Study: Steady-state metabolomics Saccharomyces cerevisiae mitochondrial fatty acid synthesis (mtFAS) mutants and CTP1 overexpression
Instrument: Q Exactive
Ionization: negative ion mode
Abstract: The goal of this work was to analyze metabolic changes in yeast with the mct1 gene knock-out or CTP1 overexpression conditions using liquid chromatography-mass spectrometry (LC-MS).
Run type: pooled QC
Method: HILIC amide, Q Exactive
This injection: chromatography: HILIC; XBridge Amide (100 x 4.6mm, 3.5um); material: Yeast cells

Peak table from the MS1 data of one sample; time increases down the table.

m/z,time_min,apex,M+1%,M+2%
191.056,8.57,1.7e6,-,-
96.009,8.57,1.7e6,-,-
115.004,8.57,1.7e6,-,-
126.020,8.57,1.6e6,-,-
190.073,8.57,1.6e6,-,-
127.004,8.57,1.6e6,-,-
110.025,8.57,1.6e6,-,-
200.058,8.57,1.6e6,-,-
111.009,8.57,1.5e6,-,-
196.062,8.57,1.3e6,-,-
135.032,8.57,1.2e6,-,-
237.062,8.57,1.2e6,-,-
154.062,8.57,1.1e6,-,-
188.058,8.57,1.1e6,-,-
155.046,8.57,1.1e6,-,-
94.030,8.57,1.1e6,-,-
114.020,8.57,1.0e6,-,-
115.029,8.57,1.0e6,-,-
122.025,8.57,9.8e5,-,-
140.036,8.57,9.6e5,-,-
158.047,8.57,9.5e5,-,-
208.062,8.58,2.0e6,-,-
99.046,8.58,1.6e6,-,-
193.035,8.59,4.3e6,-,-
109.041,8.59,4.2e6,-,-
83.025,8.59,3.8e6,-,-
195.051,8.59,3.6e6,-,-
175.025,8.59,3.5e6,-,-
98.025,8.59,3.3e6,-,-
134.036,8.59,3.1e6,-,-
117.020,8.59,2.2e6,-,-
191.020,8.59,1.7e6,-,-
103.004,8.59,1.7e6,-,-
202.073,8.59,1.6e6,-,-
173.047,8.59,1.5e6,-,-
93.010,8.59,1.4e6,-,-
110.025,8.59,1.0e6,-,-
126.020,8.59,1.0e6,-,-
133.015,8.59,9.5e5,-,-
83.014,8.60,4.9e6,-,-
161.057,8.60,3.0e6,-,-
136.041,8.60,2.2e6,11,-
179.063,8.60,2.1e6,-,-
131.040,8.60,1.6e6,-,-
369.110,8.61,2.4e6,-,-
83.014,8.62,4.3e6,-,-
221.010,8.64,1.4e6,15,-
130.092,8.64,1.3e6,-,-
270.146,8.65,2.9e6,-,-
232.094,8.66,2.8e6,-,-
105.020,8.66,1.2e6,-,-
71.016,8.66,5.1e6,-,-
119.039,8.66,9.8e5,-,-
188.093,8.67,1.2e6,-,-
255.054,8.67,2.3e6,-,-
130.051,8.68,1.3e6,-,-
253.093,8.68,1.4e6,-,-
107.037,8.69,9.7e5,-,-
113.036,8.69,1.6e6,-,-
179.063,8.69,1.1e6,-,-
131.046,8.70,3.4e6,6,-
146.082,8.70,1.6e6,-,-
189.088,8.71,2.8e6,-,-
159.078,8.71,2.4e6,-,-
307.084,8.71,1.5e6,-,-
145.062,8.71,1.9e6,-,-
106.041,8.75,5.4e6,7,-
83.014,8.78,1.2e6,-,-
85.030,8.78,5.8e6,-,-
85.030,8.80,4.6e6,-,-
87.009,8.82,4.0e6,-,-
365.089,8.84,1.2e6,9,-
85.030,8.85,4.1e6,-,-
87.009,8.89,3.0e6,-,-
85.030,8.98,2.8e6,-,-
106.041,8.99,6.2e6,5,-
109.041,8.99,1.1e6,5,-
73.029,9.00,5.8e6,-,-
85.030,9.01,2.3e6,-,-
87.009,9.03,2.2e6,-,-
89.025,9.14,3.6e6,-,-
335.073,9.21,9.4e5,-,-
334.070,9.22,6.2e6,-,-
336.067,9.22,1.9e6,17,-
178.051,9.24,6.6e6,-,-
361.089,9.24,5.8e6,-,-
381.072,9.28,1.1e6,13,-
118.023,9.49,1.0e6,-,-
109.041,9.50,1.8e6,-,-
83.025,9.50,1.3e6,-,-
91.030,9.50,1.1e6,-,-
73.029,9.50,6.4e6,-,-
586.096,9.51,2.7e6,-,-
89.025,9.54,1.8e6,-,-
113.025,9.54,1.7e6,-,-
128.036,9.56,9.8e5,-,-
134.061,9.58,1.3e6,-,-
128.036,9.58,9.5e5,-,-
128.036,9.60,9.7e5,-,-
486.158,9.61,9.8e5,19,7
